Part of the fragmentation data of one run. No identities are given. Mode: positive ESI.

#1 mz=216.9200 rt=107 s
Mz 80.9431 Int 999, Mz 91.0042 Int 226, Mz 99.0224 Int 14, Mz 148.9482 Int 127, Mz 159.0122 Int 66

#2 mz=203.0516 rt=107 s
Mz 63.0939 Int 23, Mz 80.9866 Int 40, Mz 82.9618 Int 76, Mz 113.1015 Int 53, Mz 121.0217 Int 13, Mz 129.1697 Int 62, Mz 143.0907 Int 999, Mz 157.1091 Int 19, Mz 159.1421 Int 115, Mz 185.0376 Int 210

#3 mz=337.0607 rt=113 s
Mz 132.0399 Int 81, Mz 138.0800 Int 72, Mz 146.0545 Int 41, Mz 160.0753 Int 36, Mz 175.0885 Int 258, Mz 178.0496 Int 44, Mz 203.0915 Int 999, Mz 204.0373 Int 714, Mz 213.0670 Int 26, Mz 217.0690 Int 630, Mz 221.0934 Int 130, Mz 233.0962 Int 199, Mz 235.1948 Int 30, Mz 247.1093 Int 917, Mz 275.1017 Int 66, Mz 277.0510 Int 32, Mz 278.1075 Int 22, Mz 279.0938 Int 619, Mz 279.8543 Int 32, Mz 291.0937 Int 151, Mz 293.1266 Int 119, Mz 319.1107 Int 32

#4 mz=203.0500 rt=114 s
Mz 82.9913 Int 82, Mz 113.1451 Int 178, Mz 132.0777 Int 47, Mz 143.1526 Int 999, Mz 156.9502 Int 98, Mz 158.0978 Int 76, Mz 175.0847 Int 97, Mz 185.0381 Int 521

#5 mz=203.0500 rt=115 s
Mz 70.0774 Int 47, Mz 72.0594 Int 56, Mz 111.9077 Int 97, Mz 115.0867 Int 72, Mz 116.1248 Int 713, Mz 132.0419 Int 23, Mz 133.1551 Int 169, Mz 143.0415 Int 810, Mz 145.8252 Int 36, Mz 158.1898 Int 999, Mz 159.0818 Int 61, Mz 160.1883 Int 29, Mz 172.1353 Int 282, Mz 175.0475 Int 148, Mz 185.0956 Int 939, Mz 188.1691 Int 142

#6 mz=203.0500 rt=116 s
Mz 113.1291 Int 12, Mz 115.1099 Int 146, Mz 116.1054 Int 662, Mz 116.9033 Int 27, Mz 133.1084 Int 353, Mz 143.0133 Int 228, Mz 158.1327 Int 758, Mz 158.8699 Int 72, Mz 172.1975 Int 999, Mz 175.1333 Int 52, Mz 185.1112 Int 185

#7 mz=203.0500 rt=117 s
Mz 88.0873 Int 260, Mz 113.1480 Int 19, Mz 114.1534 Int 29, Mz 116.0892 Int 360, Mz 125.1394 Int 45, Mz 143.0845 Int 133, Mz 144.0730 Int 14, Mz 158.1463 Int 469, Mz 160.0682 Int 30, Mz 172.1148 Int 999, Mz 175.0999 Int 14, Mz 185.1850 Int 177, Mz 186.1121 Int 22

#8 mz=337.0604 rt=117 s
Mz 132.0748 Int 72, Mz 138.1136 Int 74, Mz 146.0867 Int 44, Mz 160.0862 Int 30, Mz 175.1149 Int 256, Mz 178.0502 Int 41, Mz 189.1161 Int 26, Mz 203.1116 Int 999, Mz 204.0311 Int 778, Mz 213.0928 Int 25, Mz 217.1003 Int 662, Mz 221.0888 Int 121, Mz 233.0909 Int 202, Mz 235.1071 Int 30, Mz 247.1455 Int 934, Mz 275.1255 Int 69, Mz 278.1606 Int 22, Mz 279.1230 Int 629, Mz 279.8948 Int 25, Mz 291.1156 Int 140, Mz 293.1574 Int 114, Mz 319.1129 Int 23

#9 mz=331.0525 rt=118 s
Mz 225.1588 Int 101, Mz 251.2124 Int 25, Mz 269.1267 Int 245, Mz 271.1138 Int 22, Mz 273.1282 Int 13, Mz 287.1426 Int 999

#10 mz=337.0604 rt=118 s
Mz 132.0381 Int 69, Mz 138.1035 Int 76, Mz 146.0632 Int 44, Mz 160.0853 Int 28, Mz 175.0808 Int 233, Mz 178.0552 Int 39, Mz 189.0831 Int 21, Mz 203.0918 Int 999, Mz 204.0261 Int 725, Mz 213.1267 Int 27, Mz 217.0921 Int 666, Mz 221.0958 Int 130, Mz 233.0956 Int 181, Mz 235.1325 Int 29, Mz 247.1304 Int 941, Mz 275.1701 Int 62, Mz 277.1688 Int 27, Mz 278.1345 Int 18, Mz 279.1435 Int 596, Mz 291.1436 Int 139, Mz 293.1565 Int 117, Mz 319.1639 Int 29

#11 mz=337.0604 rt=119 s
Mz 132.0259 Int 88, Mz 138.0567 Int 76, Mz 146.1267 Int 37, Mz 160.1360 Int 36, Mz 175.0613 Int 221, Mz 178.0010 Int 42, Mz 203.1003 Int 999, Mz 204.0320 Int 733, Mz 205.0318 Int 31, Mz 213.0869 Int 26, Mz 217.0728 Int 654, Mz 221.0702 Int 110, Mz 233.0805 Int 208, Mz 235.1627 Int 29, Mz 247.1102 Int 925, Mz 248.0936 Int 27, Mz 261.1046 Int 25, Mz 275.1136 Int 72, Mz 277.1492 Int 29, Mz 279.1182 Int 604, Mz 291.0957 Int 141, Mz 293.1445 Int 118

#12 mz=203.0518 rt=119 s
Mz 72.0818 Int 49, Mz 88.0752 Int 222, Mz 105.1401 Int 17, Mz 115.0835 Int 243, Mz 125.1355 Int 244, Mz 130.0732 Int 32, Mz 132.1547 Int 38, Mz 133.1151 Int 296, Mz 143.0437 Int 505, Mz 143.9617 Int 44, Mz 146.0093 Int 43, Mz 158.1270 Int 619, Mz 159.1255 Int 25, Mz 160.2051 Int 19, Mz 167.1624 Int 26, Mz 171.0876 Int 16, Mz 172.1207 Int 999, Mz 173.1455 Int 13, Mz 175.1192 Int 166, Mz 185.0967 Int 313, Mz 186.1651 Int 108, Mz 187.1582 Int 27

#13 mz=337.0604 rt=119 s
Mz 132.0356 Int 79, Mz 138.0740 Int 85, Mz 146.0495 Int 44, Mz 160.1163 Int 34, Mz 175.0756 Int 277, Mz 178.0449 Int 56, Mz 203.0816 Int 989, Mz 204.0219 Int 800, Mz 205.1147 Int 29, Mz 217.0712 Int 711, Mz 218.0978 Int 32, Mz 221.0972 Int 140, Mz 233.0827 Int 237, Mz 235.1046 Int 32, Mz 247.0929 Int 999, Mz 248.2558 Int 36, Mz 275.1636 Int 77, Mz 279.1245 Int 674, Mz 280.1150 Int 34, Mz 291.1218 Int 172, Mz 293.1654 Int 110, Mz 319.1304 Int 34

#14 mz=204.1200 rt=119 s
Mz 60.0555 Int 135, Mz 84.9967 Int 999, Mz 144.1276 Int 56, Mz 145.0295 Int 887

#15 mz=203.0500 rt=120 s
Mz 81.1090 Int 46, Mz 98.1243 Int 44, Mz 111.0007 Int 33, Mz 113.0605 Int 246, Mz 116.1399 Int 999, Mz 126.1124 Int 84, Mz 131.0653 Int 36, Mz 131.9322 Int 33, Mz 143.0648 Int 827, Mz 145.9984 Int 64, Mz 158.1784 Int 477, Mz 159.2033 Int 70, Mz 160.1420 Int 15, Mz 171.1853 Int 46, Mz 172.2128 Int 953, Mz 174.9785 Int 66, Mz 185.1927 Int 803, Mz 186.1338 Int 96, Mz 188.0750 Int 15

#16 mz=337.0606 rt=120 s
Mz 132.0213 Int 75, Mz 138.0530 Int 79, Mz 146.0945 Int 50, Mz 160.0845 Int 42, Mz 175.0467 Int 230, Mz 178.0065 Int 34, Mz 203.0625 Int 999, Mz 203.9969 Int 734, Mz 205.0333 Int 27, Mz 213.0287 Int 34, Mz 217.0559 Int 634, Mz 221.0416 Int 104, Mz 233.0406 Int 197, Mz 247.1085 Int 934, Mz 248.0881 Int 34, Mz 275.0852 Int 71, Mz 277.0864 Int 31, Mz 279.0940 Int 620, Mz 280.0611 Int 30, Mz 291.0510 Int 148, Mz 293.1219 Int 115, Mz 319.1201 Int 37

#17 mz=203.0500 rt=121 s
Mz 115.9903 Int 879, Mz 125.1589 Int 206, Mz 126.1642 Int 134, Mz 127.1683 Int 70, Mz 133.1470 Int 286, Mz 141.0668 Int 16, Mz 143.0389 Int 999, Mz 158.1965 Int 517, Mz 159.1546 Int 127, Mz 172.0861 Int 747, Mz 175.1086 Int 132, Mz 185.0718 Int 771, Mz 187.1770 Int 52

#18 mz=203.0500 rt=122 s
Mz 83.0767 Int 36, Mz 84.1005 Int 16, Mz 113.0620 Int 32, Mz 115.1412 Int 18, Mz 116.1003 Int 180, Mz 126.1696 Int 29, Mz 139.0999 Int 67, Mz 143.1103 Int 999, Mz 150.1170 Int 102, Mz 157.1864 Int 72, Mz 158.2069 Int 312, Mz 172.1465 Int 501, Mz 175.1509 Int 361, Mz 185.1974 Int 382

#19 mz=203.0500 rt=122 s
Mz 83.0453 Int 160, Mz 113.1228 Int 133, Mz 125.1630 Int 124, Mz 126.0288 Int 27, Mz 143.1412 Int 999, Mz 145.9445 Int 24, Mz 154.1330 Int 34, Mz 157.1718 Int 52, Mz 158.1891 Int 427, Mz 159.0256 Int 41, Mz 160.1052 Int 29, Mz 165.0752 Int 33, Mz 172.1562 Int 659, Mz 185.1179 Int 433, Mz 186.2081 Int 16, Mz 188.1795 Int 78

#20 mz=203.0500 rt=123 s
Mz 63.0374 Int 56, Mz 70.0483 Int 54, Mz 88.1252 Int 264, Mz 113.1133 Int 60, Mz 114.1001 Int 91, Mz 115.1532 Int 382, Mz 116.1123 Int 473, Mz 129.1017 Int 40, Mz 132.0452 Int 21, Mz 143.0818 Int 999, Mz 146.1783 Int 100, Mz 147.0976 Int 61, Mz 160.0494 Int 44, Mz 167.1969 Int 65, Mz 172.1129 Int 561, Mz 175.0655 Int 327, Mz 185.1331 Int 946, Mz 186.1790 Int 38

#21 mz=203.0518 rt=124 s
Mz 69.9854 Int 43, Mz 83.0167 Int 78, Mz 86.0868 Int 21, Mz 113.0765 Int 88, Mz 114.1514 Int 16, Mz 116.1420 Int 525, Mz 133.1544 Int 395, Mz 141.1142 Int 82, Mz 143.0592 Int 999, Mz 157.0500 Int 91, Mz 158.1605 Int 270, Mz 161.1646 Int 29, Mz 172.1349 Int 886, Mz 173.0771 Int 163, Mz 184.2197 Int 50, Mz 185.0891 Int 643, Mz 186.1408 Int 16

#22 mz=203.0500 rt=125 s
Mz 70.0891 Int 45, Mz 113.0562 Int 84, Mz 115.1273 Int 156, Mz 116.1520 Int 127, Mz 126.1355 Int 150, Mz 132.1663 Int 39, Mz 143.1889 Int 999, Mz 157.0309 Int 46, Mz 159.0674 Int 79, Mz 162.1749 Int 66, Mz 171.0085 Int 28, Mz 172.0770 Int 917, Mz 172.8625 Int 52, Mz 175.0638 Int 98, Mz 185.1733 Int 930

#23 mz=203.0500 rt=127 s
Mz 71.0865 Int 53, Mz 113.1541 Int 55, Mz 129.0775 Int 21, Mz 132.1357 Int 29, Mz 143.0254 Int 948, Mz 160.0460 Int 27, Mz 161.1736 Int 50, Mz 171.0746 Int 45, Mz 172.1639 Int 999, Mz 185.2010 Int 792, Mz 186.0915 Int 61

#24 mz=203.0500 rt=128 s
Mz 81.0880 Int 25, Mz 83.0946 Int 28, Mz 113.1492 Int 166, Mz 115.1310 Int 238, Mz 116.1554 Int 733, Mz 133.0931 Int 550, Mz 143.0264 Int 853, Mz 146.0143 Int 183, Mz 172.1702 Int 780, Mz 175.1769 Int 83, Mz 185.1212 Int 999

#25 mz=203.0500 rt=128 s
Mz 69.9571 Int 142, Mz 83.0264 Int 60, Mz 113.0905 Int 57, Mz 115.0944 Int 132, Mz 130.1019 Int 49, Mz 143.0331 Int 999, Mz 158.1460 Int 296, Mz 159.0946 Int 26, Mz 160.0664 Int 60, Mz 172.0974 Int 397, Mz 175.1508 Int 18, Mz 185.1510 Int 365, Mz 186.1221 Int 36

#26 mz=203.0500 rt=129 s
Mz 63.0801 Int 18, Mz 100.0649 Int 246, Mz 105.1398 Int 30, Mz 113.1317 Int 240, Mz 116.1272 Int 594, Mz 135.1790 Int 23, Mz 143.1193 Int 659, Mz 146.1653 Int 18, Mz 157.2045 Int 80, Mz 158.0881 Int 618, Mz 159.1716 Int 146, Mz 160.1201 Int 99, Mz 171.0754 Int 35, Mz 172.2039 Int 984, Mz 175.1127 Int 267, Mz 185.0894 Int 999, Mz 186.0838 Int 106

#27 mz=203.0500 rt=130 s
Mz 83.0874 Int 46, Mz 133.1381 Int 452, Mz 143.1258 Int 722, Mz 146.1286 Int 27, Mz 150.1138 Int 101, Mz 158.1909 Int 335, Mz 159.1346 Int 97, Mz 160.1639 Int 77, Mz 171.1329 Int 61, Mz 172.1327 Int 774, Mz 175.1635 Int 81, Mz 185.0816 Int 999

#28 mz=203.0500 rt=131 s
Mz 63.0911 Int 50, Mz 70.0753 Int 124, Mz 100.1196 Int 441, Mz 113.1470 Int 29, Mz 115.1327 Int 207, Mz 116.1248 Int 485, Mz 118.0001 Int 24, Mz 126.0900 Int 108, Mz 129.1254 Int 30, Mz 130.1013 Int 66, Mz 133.1651 Int 403, Mz 139.1443 Int 69, Mz 141.1099 Int 22, Mz 143.0809 Int 727, Mz 157.1730 Int 38, Mz 158.1823 Int 999, Mz 159.1075 Int 67, Mz 160.1136 Int 31, Mz 172.1342 Int 535, Mz 175.1674 Int 142, Mz 176.0796 Int 46, Mz 185.0597 Int 819

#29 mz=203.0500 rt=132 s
Mz 70.0424 Int 122, Mz 83.1040 Int 62, Mz 90.0641 Int 14, Mz 102.0108 Int 39, Mz 113.1538 Int 79, Mz 115.1356 Int 118, Mz 116.1284 Int 298, Mz 127.1427 Int 27, Mz 130.1069 Int 18, Mz 133.1740 Int 116, Mz 140.9788 Int 21, Mz 143.1161 Int 999, Mz 158.1918 Int 460, Mz 159.0599 Int 86, Mz 171.1958 Int 113, Mz 172.1709 Int 858, Mz 175.1527 Int 293, Mz 185.1450 Int 616, Mz 186.1765 Int 28

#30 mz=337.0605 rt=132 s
Mz 132.0865 Int 84, Mz 138.1243 Int 68, Mz 146.0471 Int 37, Mz 160.1007 Int 36, Mz 175.0986 Int 224, Mz 178.1360 Int 37, Mz 189.0615 Int 20, Mz 203.1130 Int 999, Mz 204.0555 Int 709, Mz 213.1609 Int 28, Mz 217.0958 Int 643, Mz 221.1134 Int 122, Mz 233.1416 Int 191, Mz 235.1227 Int 31, Mz 247.1440 Int 899, Mz 261.1155 Int 22, Mz 275.1517 Int 71, Mz 278.1768 Int 19, Mz 279.1455 Int 623, Mz 291.1529 Int 97, Mz 293.1872 Int 104, Mz 319.2715 Int 23

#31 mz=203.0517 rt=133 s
Mz 83.0278 Int 13, Mz 113.1529 Int 98, Mz 116.1222 Int 420, Mz 129.0853 Int 37, Mz 143.1342 Int 670, Mz 150.1344 Int 37, Mz 157.1106 Int 81, Mz 158.1301 Int 539, Mz 160.1754 Int 104, Mz 171.1605 Int 135, Mz 172.1625 Int 841, Mz 175.0877 Int 102, Mz 185.0057 Int 999

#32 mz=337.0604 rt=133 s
Mz 132.0407 Int 76, Mz 138.0762 Int 70, Mz 146.0461 Int 47, Mz 160.0604 Int 43, Mz 175.0603 Int 249, Mz 177.9650 Int 39, Mz 203.0941 Int 999, Mz 204.0340 Int 677, Mz 205.0285 Int 22, Mz 213.0587 Int 26, Mz 217.0783 Int 661, Mz 221.0906 Int 109, Mz 233.0839 Int 213, Mz 235.1047 Int 35, Mz 247.1008 Int 901, Mz 248.1523 Int 27, Mz 275.1298 Int 72, Mz 277.1266 Int 22, Mz 278.1634 Int 22, Mz 279.1372 Int 614, Mz 291.0931 Int 89, Mz 293.1667 Int 114

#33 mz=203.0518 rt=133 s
Mz 98.1161 Int 36, Mz 113.0239 Int 34, Mz 126.1055 Int 92, Mz 133.1689 Int 245, Mz 137.0173 Int 34, Mz 141.1822 Int 107, Mz 144.1833 Int 68, Mz 146.1928 Int 105, Mz 147.1139 Int 56, Mz 150.0502 Int 183, Mz 158.1558 Int 743, Mz 161.1051 Int 127, Mz 171.1444 Int 57, Mz 175.1786 Int 210, Mz 185.1978 Int 999, Mz 186.2344 Int 148, Mz 188.1703 Int 34

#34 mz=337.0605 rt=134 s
Mz 132.0902 Int 78, Mz 138.1449 Int 79, Mz 146.0849 Int 42, Mz 160.1975 Int 30, Mz 175.1217 Int 225, Mz 178.0705 Int 38, Mz 203.1451 Int 999, Mz 204.0639 Int 721, Mz 213.1376 Int 26, Mz 217.1319 Int 610, Mz 221.1479 Int 119, Mz 233.1537 Int 200, Mz 235.2093 Int 29, Mz 247.1703 Int 881, Mz 261.1602 Int 21, Mz 275.1969 Int 66, Mz 277.1544 Int 23, Mz 278.1701 Int 21, Mz 279.1593 Int 646, Mz 291.1823 Int 94, Mz 293.1816 Int 125, Mz 319.1808 Int 24

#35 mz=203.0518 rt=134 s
Mz 70.0802 Int 125, Mz 98.0676 Int 43, Mz 125.1480 Int 283, Mz 130.0906 Int 88, Mz 132.1084 Int 105, Mz 133.1219 Int 495, Mz 141.0644 Int 23, Mz 143.0052 Int 852, Mz 146.0550 Int 120, Mz 150.0251 Int 56, Mz 159.1895 Int 62, Mz 161.1702 Int 130, Mz 171.1870 Int 62, Mz 172.1997 Int 528, Mz 175.0404 Int 280, Mz 185.1921 Int 999, Mz 186.1430 Int 73

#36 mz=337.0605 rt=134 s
Mz 132.0101 Int 80, Mz 138.0703 Int 71, Mz 146.0199 Int 40, Mz 160.0213 Int 40, Mz 175.0703 Int 245, Mz 177.9496 Int 40, Mz 189.0849 Int 17, Mz 203.0769 Int 999, Mz 204.0025 Int 711, Mz 213.0550 Int 25, Mz 217.0509 Int 643, Mz 221.0770 Int 114, Mz 233.0753 Int 197, Mz 235.0873 Int 27, Mz 247.0600 Int 924, Mz 275.1331 Int 51, Mz 277.0863 Int 18, Mz 278.1145 Int 21, Mz 279.0877 Int 639, Mz 291.0556 Int 96, Mz 293.0839 Int 119, Mz 319.1843 Int 25

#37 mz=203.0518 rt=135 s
Mz 81.0873 Int 21, Mz 86.0944 Int 15, Mz 105.0565 Int 24, Mz 115.1065 Int 386, Mz 131.1140 Int 97, Mz 132.0568 Int 14, Mz 143.1486 Int 696, Mz 146.0749 Int 136, Mz 150.0363 Int 67, Mz 159.1089 Int 167, Mz 160.1225 Int 127, Mz 161.1754 Int 27, Mz 165.1989 Int 44, Mz 166.9558 Int 34, Mz 172.1883 Int 999, Mz 175.1056 Int 625, Mz 185.1629 Int 990, Mz 186.1811 Int 108, Mz 188.0978 Int 103, Mz 201.1915 Int 58

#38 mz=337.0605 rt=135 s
Mz 132.0458 Int 78, Mz 138.0558 Int 62, Mz 146.0289 Int 48, Mz 160.0425 Int 30, Mz 175.0571 Int 245, Mz 178.0147 Int 46, Mz 189.0535 Int 18, Mz 203.0844 Int 999, Mz 204.0123 Int 698, Mz 204.9957 Int 19, Mz 213.0312 Int 21, Mz 217.0491 Int 614, Mz 221.0619 Int 125, Mz 233.0989 Int 184, Mz 235.1096 Int 30, Mz 247.0862 Int 891, Mz 275.1434 Int 68, Mz 277.0136 Int 24, Mz 279.1213 Int 630, Mz 291.0786 Int 110, Mz 293.1110 Int 101, Mz 319.1167 Int 22

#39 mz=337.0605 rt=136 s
Mz 132.0585 Int 78, Mz 138.0847 Int 68, Mz 146.0583 Int 46, Mz 160.0856 Int 35, Mz 175.1020 Int 233, Mz 178.1040 Int 42, Mz 189.0953 Int 21, Mz 203.1225 Int 999, Mz 204.0269 Int 696, Mz 213.0475 Int 18, Mz 217.0947 Int 619, Mz 221.0744 Int 122, Mz 233.0698 Int 199, Mz 235.1081 Int 31, Mz 247.1098 Int 902, Mz 275.1649 Int 63, Mz 277.1387 Int 17, Mz 278.1808 Int 22, Mz 279.1448 Int 625, Mz 291.0912 Int 100, Mz 293.1213 Int 106, Mz 319.1895 Int 23

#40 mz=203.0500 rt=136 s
Mz 63.0166 Int 21, Mz 113.1439 Int 32, Mz 116.1366 Int 363, Mz 118.1252 Int 166, Mz 125.1209 Int 161, Mz 128.1192 Int 113, Mz 129.1134 Int 28, Mz 132.1434 Int 71, Mz 133.1650 Int 47, Mz 143.1602 Int 660, Mz 145.0389 Int 20, Mz 156.1891 Int 51, Mz 157.1913 Int 145, Mz 158.1789 Int 771, Mz 159.1483 Int 206, Mz 160.0707 Int 385, Mz 172.1957 Int 999, Mz 173.0299 Int 33, Mz 175.1033 Int 271, Mz 184.1887 Int 23, Mz 185.1376 Int 832, Mz 186.1852 Int 182

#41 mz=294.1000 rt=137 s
Mz 132.0880 Int 181, Mz 133.0943 Int 85, Mz 160.0549 Int 999, Mz 161.0655 Int 697, Mz 247.1057 Int 60, Mz 248.1292 Int 105

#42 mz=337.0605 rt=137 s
Mz 132.0859 Int 83, Mz 138.1319 Int 76, Mz 146.0924 Int 41, Mz 160.1123 Int 47, Mz 175.1148 Int 234, Mz 178.0672 Int 41, Mz 203.1062 Int 999, Mz 204.0547 Int 730, Mz 205.0664 Int 27, Mz 213.2110 Int 23, Mz 217.1182 Int 640, Mz 221.1363 Int 112, Mz 233.1283 Int 181, Mz 235.1185 Int 33, Mz 247.1634 Int 869, Mz 261.2162 Int 26, Mz 275.1276 Int 64, Mz 278.2206 Int 27, Mz 279.1498 Int 643, Mz 291.1553 Int 97, Mz 293.1976 Int 115, Mz 319.1848 Int 24

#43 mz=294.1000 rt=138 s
Mz 132.1086 Int 186, Mz 133.1056 Int 76, Mz 160.0861 Int 999, Mz 161.0805 Int 707, Mz 247.1475 Int 72, Mz 248.1737 Int 106

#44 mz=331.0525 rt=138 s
Mz 198.0797 Int 44, Mz 207.1011 Int 25, Mz 225.1317 Int 132, Mz 241.1302 Int 14, Mz 243.1615 Int 18, Mz 251.2245 Int 29, Mz 252.9425 Int 18, Mz 254.8826 Int 16, Mz 269.1166 Int 270, Mz 270.9435 Int 20, Mz 273.0545 Int 59, Mz 287.1496 Int 999

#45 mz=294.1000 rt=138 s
Mz 132.1142 Int 175, Mz 133.1053 Int 71, Mz 160.0930 Int 999, Mz 161.0737 Int 500, Mz 247.1567 Int 70, Mz 248.1496 Int 81

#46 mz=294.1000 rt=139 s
Mz 132.1300 Int 178, Mz 133.1232 Int 100, Mz 160.0922 Int 999, Mz 161.0607 Int 767, Mz 247.1308 Int 62, Mz 248.1402 Int 125

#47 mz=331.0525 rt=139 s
Mz 198.1011 Int 39, Mz 207.0753 Int 19, Mz 225.1400 Int 140, Mz 227.1649 Int 19, Mz 243.0509 Int 16, Mz 251.1239 Int 19, Mz 253.1022 Int 25, Mz 255.1380 Int 27, Mz 269.1141 Int 297, Mz 271.1479 Int 27, Mz 273.1529 Int 78, Mz 284.9398 Int 13, Mz 287.1418 Int 999, Mz 312.7984 Int 11

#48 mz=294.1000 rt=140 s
Mz 132.0820 Int 173, Mz 133.1006 Int 74, Mz 160.0716 Int 999, Mz 161.0673 Int 567, Mz 247.1833 Int 69, Mz 248.1543 Int 81

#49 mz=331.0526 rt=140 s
Mz 197.9346 Int 38, Mz 201.1001 Int 14, Mz 211.1879 Int 13, Mz 225.0034 Int 123, Mz 227.1159 Int 26, Mz 243.2263 Int 22, Mz 251.1989 Int 17, Mz 253.0240 Int 11, Mz 269.0933 Int 246, Mz 271.1247 Int 37, Mz 272.1659 Int 13, Mz 273.1831 Int 43, Mz 287.1783 Int 999, Mz 313.3698 Int 32

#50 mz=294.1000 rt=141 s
Mz 132.0724 Int 182, Mz 133.1018 Int 102, Mz 160.0552 Int 999, Mz 161.0510 Int 750, Mz 247.1591 Int 63, Mz 248.1441 Int 107

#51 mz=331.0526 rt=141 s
Mz 198.1815 Int 42, Mz 207.1565 Int 15, Mz 225.1389 Int 139, Mz 251.2099 Int 14, Mz 253.1317 Int 17, Mz 255.1914 Int 24, Mz 269.1465 Int 247, Mz 271.3150 Int 23, Mz 273.2664 Int 24, Mz 287.1273 Int 999

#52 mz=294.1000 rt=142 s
Mz 132.0869 Int 185, Mz 133.0626 Int 96, Mz 160.0415 Int 999, Mz 161.0404 Int 770, Mz 247.0999 Int 70, Mz 248.1269 Int 110

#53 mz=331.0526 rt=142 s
Mz 169.0403 Int 18, Mz 180.9643 Int 13, Mz 198.0877 Int 56, Mz 207.0488 Int 20, Mz 225.0632 Int 138, Mz 251.1033 Int 18, Mz 253.1347 Int 29, Mz 255.1126 Int 18, Mz 269.1028 Int 320, Mz 271.1382 Int 32, Mz 273.1762 Int 32, Mz 287.1111 Int 999, Mz 287.8103 Int 39

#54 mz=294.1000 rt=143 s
Mz 132.0883 Int 168, Mz 133.0795 Int 84, Mz 160.0504 Int 999, Mz 161.0412 Int 734, Mz 247.1427 Int 63, Mz 248.1365 Int 109

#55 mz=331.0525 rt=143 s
Mz 197.9988 Int 28, Mz 225.1789 Int 108, Mz 243.1771 Int 11, Mz 251.1260 Int 21, Mz 253.0100 Int 18, Mz 255.0787 Int 11, Mz 269.1104 Int 278, Mz 271.1160 Int 50, Mz 273.2323 Int 58, Mz 287.1346 Int 999, Mz 288.1457 Int 12, Mz 313.3368 Int 22

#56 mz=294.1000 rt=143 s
Mz 132.1038 Int 183, Mz 133.1177 Int 105, Mz 160.1043 Int 999, Mz 161.0742 Int 763, Mz 247.1409 Int 61, Mz 248.1258 Int 115

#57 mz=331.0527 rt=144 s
Mz 198.0687 Int 15, Mz 207.0296 Int 13, Mz 225.0864 Int 125, Mz 227.1103 Int 13, Mz 243.1061 Int 19, Mz 253.1203 Int 15, Mz 269.1067 Int 246, Mz 271.2625 Int 31, Mz 273.0854 Int 25, Mz 285.1461 Int 17, Mz 287.1287 Int 999, Mz 313.1776 Int 38

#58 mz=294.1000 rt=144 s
Mz 132.1070 Int 191, Mz 133.0926 Int 89, Mz 160.0937 Int 999, Mz 161.0602 Int 690, Mz 247.1300 Int 54, Mz 248.1362 Int 105

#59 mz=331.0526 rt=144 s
Mz 198.0985 Int 19, Mz 207.1565 Int 12, Mz 225.0701 Int 124, Mz 243.2064 Int 14, Mz 251.1143 Int 29, Mz 253.0536 Int 27, Mz 269.1010 Int 222, Mz 271.1104 Int 15, Mz 273.1655 Int 27, Mz 285.1794 Int 16, Mz 287.0733 Int 999, Mz 313.3126 Int 37

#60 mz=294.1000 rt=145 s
Mz 132.0870 Int 175, Mz 133.0720 Int 79, Mz 160.0797 Int 999, Mz 161.0754 Int 667, Mz 247.1595 Int 76, Mz 248.1848 Int 117

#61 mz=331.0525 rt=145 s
Mz 198.0698 Int 14, Mz 225.0952 Int 129, Mz 227.0023 Int 12, Mz 243.1047 Int 25, Mz 251.1960 Int 27, Mz 253.0951 Int 17, Mz 269.1165 Int 278, Mz 271.1606 Int 30, Mz 273.1815 Int 27, Mz 285.1621 Int 26, Mz 287.1179 Int 999, Mz 313.2874 Int 31

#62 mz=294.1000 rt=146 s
Mz 132.1217 Int 176, Mz 133.1053 Int 82, Mz 160.0834 Int 999, Mz 161.0723 Int 593, Mz 247.1538 Int 75, Mz 248.1343 Int 80

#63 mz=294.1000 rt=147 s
Mz 132.0914 Int 169, Mz 133.0823 Int 89, Mz 160.0762 Int 999, Mz 161.0543 Int 749, Mz 247.1316 Int 59, Mz 248.0983 Int 107

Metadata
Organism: Homo sapiens
Instrument: LTQ Orbitrap Velos (Thermo Scientific)
Material: maternal plasma
Title: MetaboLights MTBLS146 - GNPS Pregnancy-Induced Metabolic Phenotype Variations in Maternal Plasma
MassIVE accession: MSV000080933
